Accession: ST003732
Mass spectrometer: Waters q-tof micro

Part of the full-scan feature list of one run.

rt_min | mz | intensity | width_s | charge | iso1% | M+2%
0.98 | 425.213 | 1.8e3 | 3 | - | - | -
0.98 | 332.331 | 3.6e3 | 2 | 1 | 26 | -
0.98 | 424.343 | 2.6e3 | 5 | 1 | 29 | -
0.98 | 441.190 | 1.7e3 | 4 | - | - | -
0.99 | 332.334 | 4.2e3 | 2 | 1 | 23 | -
1.01 | 520.339 | 1.8e3 | 3 | 1 | 26 | -
1.03 | 185.118 | 4.7e3 | 4 | 1 | 13 | -
1.03 | 327.394 | 2.2e3 | 2 | - | - | -
1.04 | 288.290 | 1.9e3 | 2 | 1 | 18 | -
1.04 | 338.341 | 1.4e3 | 17 | - | - | -
1.09 | 540.450 | 1.8e3 | 3 | - | - | -
1.10 | 496.419 | 2.4e3 | 2 | - | - | -
1.13 | 466.326 | 1.4e3 | 2 | - | - | -
1.14 | 644.492 | 1.6e3 | 3 | - | - | -
1.15 | 228.232 | 4.9e3 | 3 | 1 | 12 | -
1.15 | 280.097 | 2.1e3 | 3 | - | - | -
1.15 | 282.280 | 1.4e3 | 1 | - | - | -
1.15 | 523.360 | 1.9e3 | 3 | - | - | -
1.17 | 600.467 | 2.3e3 | 3 | 1 | 29 | -
1.18 | 104.107 | 2.6e3 | 5 | - | - | -
1.19 | 556.443 | 2.6e3 | 3 | 1 | 32 | -
1.20 | 402.358 | 1.1e4 | 3 | 1 | 25 | 3
1.20 | 512.417 | 2.6e3 | 4 | - | - | -
1.20 | 512.413 | 2.5e3 | 2 | 1 | 28 | -
1.21 | 434.340 | 2.6e3 | 6 | - | - | -
1.22 | 681.343 | 9.4e3 | 4 | - | - | -
1.22 | 710.396 | 7.0e3 | 3 | 1 | 38 | -
1.24 | 660.292 | 8.2e3 | 4 | 1 | 22 | 4
1.24 | 468.390 | 1.9e3 | 3 | - | - | -
1.24 | 451.365 | 1.4e3 | 3 | - | - | -
1.24 | 676.265 | 1.0e4 | 5 | 1 | 45 | 12
1.25 | 256.300 | 2.6e3 | 4 | - | - | -
1.26 | 428.373 | 3.2e3 | 4 | - | - | -
1.26 | 407.337 | 2.9e3 | 3 | 1 | 34 | -
1.26 | 711.404 | 2.2e3 | 2 | - | - | -
1.27 | 363.311 | 3.3e3 | 3 | - | - | -
1.29 | 480.345 | 8.4e3 | 3 | 1 | 29 | 9
1.31 | 319.283 | 1.5e3 | 3 | 1 | 23 | -
1.32 | 526.431 | 1.4e3 | 4 | - | - | -
1.32 | 614.491 | 1.6e3 | 1 | - | - | -
